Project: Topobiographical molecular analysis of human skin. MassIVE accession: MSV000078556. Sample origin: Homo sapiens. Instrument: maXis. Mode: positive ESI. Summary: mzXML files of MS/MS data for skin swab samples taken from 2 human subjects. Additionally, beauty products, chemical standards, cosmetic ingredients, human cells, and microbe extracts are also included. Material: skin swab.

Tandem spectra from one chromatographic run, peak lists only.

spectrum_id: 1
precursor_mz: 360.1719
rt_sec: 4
ions:
  105.033: 27
  106.036: 8
  162.970: 4
  163.074: 100
  164.078: 14
  172.971: 3
  173.018: 4
  205.084: 3
  318.076: 3
  343.151: 9

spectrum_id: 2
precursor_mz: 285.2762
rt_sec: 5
ions:
  98.104: 6
  103.072: 7
  105.033: 8
  107.088: 8
  111.078: 7
  163.074: 8
  195.188: 7
  200.171: 6
  209.196: 8
  226.930: 7
  227.204: 7
  229.217: 11
  237.219: 9
  253.083: 7
  253.216: 17
  258.060: 8
  283.118: 8
  285.278: 100

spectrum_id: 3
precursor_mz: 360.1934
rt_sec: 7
ions:
  105.032: 37
  106.041: 3
  115.838: 4
  135.001: 4
  149.059: 5
  160.983: 3
  163.074: 100
  164.078: 12
  165.075: 3
  185.086: 3
  269.993: 4
  333.125: 3
  343.149: 7

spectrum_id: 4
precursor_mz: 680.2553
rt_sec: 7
ions:
  243.100: 4
  251.318: 5
  337.103: 46
  338.110: 17
  339.112: 3
  339.197: 5
  365.133: 100
  366.138: 24
  367.133: 7
  437.067: 5
  472.947: 4
  481.197: 5
  526.066: 4

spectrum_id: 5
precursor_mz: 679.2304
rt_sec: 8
ions:
  182.856: 3
  337.103: 53
  338.105: 13
  339.101: 4
  355.766: 4
  364.068: 3
  365.135: 100
  366.139: 30
  367.141: 7

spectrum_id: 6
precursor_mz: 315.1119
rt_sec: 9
ions:
  105.033: 26
  149.059: 100
  150.065: 15
  231.896: 3
  271.023: 3
  299.073: 5

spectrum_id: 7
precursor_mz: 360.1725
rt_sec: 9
ions:
  105.032: 46
  106.038: 4
  163.074: 100
  164.077: 12
  201.891: 3
  276.107: 3
  303.071: 3
  331.218: 3

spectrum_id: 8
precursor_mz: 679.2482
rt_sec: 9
ions:
  163.084: 5
  253.089: 4
  275.054: 6
  310.996: 5
  336.836: 5
  337.103: 57
  338.103: 21
  339.110: 9
  365.132: 100
  366.137: 24
  367.138: 8
  462.105: 4
  547.005: 5
  563.967: 5
  621.298: 6

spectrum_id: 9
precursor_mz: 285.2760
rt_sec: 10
ions:
  103.074: 8
  109.028: 7
  129.087: 7
  145.100: 9
  153.128: 9
  164.075: 7
  171.099: 7
  228.203: 7
  237.222: 8
  247.235: 8
  251.128: 7
  256.094: 10
  265.137: 7
  269.133: 8
  271.183: 7
  279.041: 7
  283.028: 9
  285.278: 100

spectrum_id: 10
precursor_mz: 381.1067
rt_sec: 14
ions:
  203.051: 31
  212.064: 7
  219.079: 10
  239.025: 6
  248.060: 6
  263.112: 8
  264.109: 7
  275.935: 6
  276.005: 10
  276.138: 10
  277.085: 8
  279.034: 6
  299.021: 6
  333.097: 7
  334.130: 7
  351.100: 12
  379.074: 7
  381.105: 100

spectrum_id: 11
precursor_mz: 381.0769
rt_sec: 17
ions:
  104.070: 6
  114.090: 7
  150.010: 6
  161.026: 6
  173.030: 7
  200.048: 6
  203.051: 44
  214.032: 6
  216.011: 6
  219.080: 14
  245.185: 8
  251.057: 7
  253.093: 6
  276.016: 10
  279.217: 6
  293.074: 7
  379.064: 7
  381.077: 100

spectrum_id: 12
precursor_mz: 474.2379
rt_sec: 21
ions:
  122.080: 4
  130.049: 27
  132.101: 100
  133.103: 4
  134.043: 9
  163.073: 14
  164.075: 11
  247.016: 4
  260.157: 6
  292.102: 7
  325.111: 5
  326.115: 7
  345.064: 4
  345.100: 4
  346.098: 4
  362.044: 4
  366.073: 6
  376.173: 4

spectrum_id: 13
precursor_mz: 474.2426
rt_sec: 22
ions:
  106.034: 5
  112.088: 5
  130.017: 4
  130.049: 34
  131.056: 5
  132.101: 100
  133.102: 6
  140.996: 4
  145.052: 6
  158.957: 5
  163.073: 20
  164.077: 16
  325.111: 8
  343.154: 4
  346.010: 11
  354.096: 4
  387.020: 5
  405.085: 5

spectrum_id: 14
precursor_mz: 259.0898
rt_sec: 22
ions:
  100.037: 4
  109.098: 4
  113.027: 4
  113.069: 4
  121.038: 10
  122.082: 8
  129.056: 6
  129.105: 4
  130.050: 100
  131.052: 12
  132.053: 5
  132.101: 98
  133.104: 8
  139.049: 8
  151.969: 4
  227.087: 5
  241.075: 6
  257.246: 16

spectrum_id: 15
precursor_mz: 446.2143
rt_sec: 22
ions:
  106.048: 14
  121.039: 10
  131.080: 11
  132.101: 100
  133.049: 7
  133.105: 19
  149.016: 7
  149.060: 16
  150.063: 7
  152.052: 7
  163.071: 7
  176.105: 8
  184.093: 7
  231.053: 9
  317.060: 8
  320.086: 9
  336.016: 8
  364.083: 8

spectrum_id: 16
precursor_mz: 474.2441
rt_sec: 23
ions:
  110.075: 4
  130.049: 17
  132.101: 100
  133.107: 7
  145.054: 6
  163.075: 33
  164.077: 5
  167.071: 6
  274.091: 6
  289.118: 5
  292.098: 5
  293.076: 5
  310.022: 6
  325.112: 5
  343.151: 8
  346.007: 6
  349.115: 5
  387.072: 5

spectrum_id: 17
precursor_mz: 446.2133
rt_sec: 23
ions:
  91.052: 5
  106.055: 6
  122.078: 12
  123.120: 5
  132.102: 100
  149.058: 20
  160.082: 7
  178.049: 6
  181.057: 7
  203.082: 6
  219.090: 6
  266.065: 6
  283.061: 6
  299.047: 7
  337.008: 6
  412.832: 7
  437.696: 6
  444.690: 6

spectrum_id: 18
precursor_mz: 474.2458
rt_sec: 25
ions:
  99.950: 7
  105.034: 22
  129.048: 7
  130.049: 8
  132.100: 100
  133.105: 11
  147.034: 6
  163.075: 31
  167.097: 6
  203.079: 6
  205.047: 7
  233.077: 8
  238.059: 6
  249.145: 7
  262.139: 6
  343.154: 8
  346.003: 11
  367.135: 6

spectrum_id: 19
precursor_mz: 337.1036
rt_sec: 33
ions:
  120.082: 4
  145.043: 4
  162.047: 3
  163.079: 3
  166.087: 10
  188.063: 3
  193.049: 3
  197.078: 3
  198.084: 3
  237.035: 4
  241.053: 3
  277.013: 4
  287.231: 3
  304.103: 3
  311.094: 3
  317.991: 3
  319.141: 3
  337.104: 100

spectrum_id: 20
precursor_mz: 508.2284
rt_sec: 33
ions:
  120.079: 74
  121.083: 8
  122.081: 8
  123.038: 8
  131.043: 7
  137.058: 7
  149.062: 15
  160.993: 8
  163.074: 31
  166.086: 100
  167.086: 14
  168.102: 7
  187.053: 8
  225.078: 9
  295.081: 8
  337.101: 17
  338.659: 7
  388.186: 11

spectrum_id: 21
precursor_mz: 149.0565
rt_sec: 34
ions:
  90.904: 7
  101.054: 7
  103.052: 6
  105.034: 45
  106.033: 17
  107.084: 6
  108.079: 7
  110.975: 9
  113.094: 6
  118.983: 7
  121.029: 6
  131.049: 9
  132.049: 7
  137.046: 7
  149.058: 100

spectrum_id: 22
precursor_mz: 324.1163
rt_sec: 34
ions:
  120.081: 7
  132.102: 7
  141.048: 8
  150.063: 8
  158.061: 7
  163.061: 7
  166.085: 34
  182.080: 8
  183.096: 7
  192.075: 100
  193.078: 23
  207.062: 10
  267.055: 9
  267.270: 21
  285.277: 43
  286.277: 12
  287.056: 10
  322.128: 10

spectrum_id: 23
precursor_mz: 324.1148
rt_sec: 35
ions:
  113.061: 7
  120.080: 14
  139.156: 7
  141.017: 7
  150.071: 15
  166.086: 23
  167.087: 8
  192.075: 100
  193.078: 12
  194.087: 8
  211.093: 7
  213.186: 8
  225.108: 8
  263.015: 7
  267.267: 28
  285.276: 48
  303.282: 10
  324.116: 20

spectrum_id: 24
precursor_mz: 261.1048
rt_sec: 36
ions:
  109.061: 7
  109.105: 7
  125.093: 9
  128.079: 9
  149.008: 9
  153.094: 9
  169.069: 9
  170.034: 8
  173.013: 9
  181.014: 9
  194.949: 7
  201.073: 7
  221.030: 10
  243.014: 8
  243.128: 14
  245.110: 8
  259.128: 12
  261.109: 100

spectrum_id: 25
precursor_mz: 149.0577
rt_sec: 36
ions:
  96.959: 5
  103.053: 5
  105.034: 9
  106.065: 6
  107.048: 4
  108.082: 6
  110.973: 8
  115.024: 5
  120.061: 5
  129.055: 6
  131.046: 4
  132.009: 7
  132.052: 5
  147.040: 5
  147.059: 5
  149.059: 100

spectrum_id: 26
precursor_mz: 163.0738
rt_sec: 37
ions:
  91.053: 3
  103.053: 21
  105.033: 20
  106.039: 4
  120.080: 100
  123.076: 3
  135.064: 3
  138.026: 4
  141.048: 3
  143.038: 3
  148.095: 3
  149.059: 8
  163.073: 34

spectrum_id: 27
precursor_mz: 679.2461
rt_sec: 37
ions:
  105.036: 5
  183.096: 5
  231.047: 4
  269.987: 6
  279.092: 4
  304.069: 4
  304.950: 5
  305.162: 6
  319.013: 4
  325.094: 4
  327.013: 5
  337.104: 29
  338.107: 7
  339.117: 4
  365.136: 100
  366.138: 19
  367.132: 4
  497.079: 5

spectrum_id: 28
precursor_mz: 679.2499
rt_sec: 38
ions:
  163.015: 6
  164.076: 6
  229.102: 6
  232.045: 7
  243.094: 7
  250.966: 6
  283.001: 7
  292.127: 5
  337.102: 54
  339.111: 10
  365.134: 100
  366.138: 43
  367.141: 15
  410.207: 7
  513.133: 7
  518.977: 8
  546.638: 6
  583.155: 5

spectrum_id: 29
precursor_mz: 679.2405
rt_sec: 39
ions:
  149.054: 4
  163.075: 6
  315.087: 5
  322.028: 5
  337.102: 58
  338.106: 8
  344.171: 5
  351.668: 4
  365.134: 100
  366.137: 42
  367.140: 8
  385.223: 4
  447.024: 5
  477.133: 4
  516.218: 4
  546.973: 5
  582.522: 4
  618.087: 5

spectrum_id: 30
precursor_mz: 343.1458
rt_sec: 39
ions:
  98.984: 5
  105.033: 47
  106.037: 5
  127.042: 5
  133.148: 5
  140.084: 7
  153.049: 5
  163.075: 100
  164.077: 17
  173.995: 6
  188.087: 5
  195.066: 7
  247.091: 5
  267.065: 7
  273.165: 5
  310.201: 5
  340.194: 9
  340.700: 18
